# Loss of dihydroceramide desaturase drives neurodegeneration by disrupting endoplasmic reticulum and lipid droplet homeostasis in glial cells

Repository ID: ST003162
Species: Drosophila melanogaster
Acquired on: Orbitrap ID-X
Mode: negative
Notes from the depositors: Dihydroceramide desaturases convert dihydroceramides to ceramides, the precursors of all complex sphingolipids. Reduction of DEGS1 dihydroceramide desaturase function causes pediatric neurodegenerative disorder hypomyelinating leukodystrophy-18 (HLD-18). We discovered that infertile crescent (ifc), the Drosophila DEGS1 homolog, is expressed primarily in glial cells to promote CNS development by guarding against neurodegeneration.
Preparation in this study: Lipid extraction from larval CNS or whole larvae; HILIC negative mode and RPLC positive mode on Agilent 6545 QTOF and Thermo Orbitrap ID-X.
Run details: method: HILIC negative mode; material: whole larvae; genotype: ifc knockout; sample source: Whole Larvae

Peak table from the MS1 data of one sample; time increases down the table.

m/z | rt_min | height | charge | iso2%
323.079 | 3.92 | 2.3e4 | - | -
255.110 | 3.92 | 2.3e4 | - | -
323.098 | 3.92 | 1.9e4 | - | -
205.035 | 3.92 | 1.4e4 | - | -
367.105 | 3.92 | 7.8e4 | 1 | -
237.088 | 3.92 | 7.0e4 | 1 | -
305.081 | 3.92 | 3.2e4 | 1 | -
132.030 | 3.92 | 2.5e4 | - | -
319.096 | 3.92 | 2.2e4 | - | -
366.108 | 3.92 | 2.0e4 | - | -
310.097 | 3.92 | 1.6e4 | - | -
260.089 | 3.92 | 1.6e4 | - | -
217.083 | 3.92 | 1.5e4 | - | -
277.057 | 3.92 | 1.2e4 | - | -
98.967 | 3.93 | 8.8e4 | - | -
191.020 | 3.93 | 5.7e4 | - | -
209.067 | 3.93 | 5.1e4 | - | -
112.986 | 3.93 | 4.4e4 | - | -
571.132 | 3.93 | 2.7e4 | - | -
258.054 | 3.93 | 2.4e4 | - | -
273.109 | 3.93 | 2.4e4 | - | -
246.110 | 3.93 | 2.3e4 | - | -
130.085 | 3.93 | 2.3e4 | - | -
169.018 | 3.93 | 1.9e4 | - | -
154.026 | 3.93 | 1.8e4 | - | -
145.062 | 3.93 | 1.5e4 | - | -
96.009 | 3.93 | 1.4e4 | - | -
171.103 | 3.94 | 4.8e4 | 1 | -
157.052 | 3.94 | 3.3e4 | - | -
171.078 | 3.94 | 2.5e4 | - | -
187.061 | 3.94 | 2.2e4 | - | -
157.087 | 3.94 | 1.6e4 | - | -
217.108 | 3.95 | 7.9e4 | - | -
91.030 | 3.95 | 4.9e4 | - | -
153.092 | 3.95 | 2.2e4 | - | -
181.029 | 3.95 | 1.8e4 | - | -
185.082 | 3.95 | 1.8e4 | - | -
88.004 | 3.95 | 8.5e4 | - | -
96.977 | 3.95 | 2.1e4 | - | -
177.040 | 3.95 | 1.4e4 | - | -
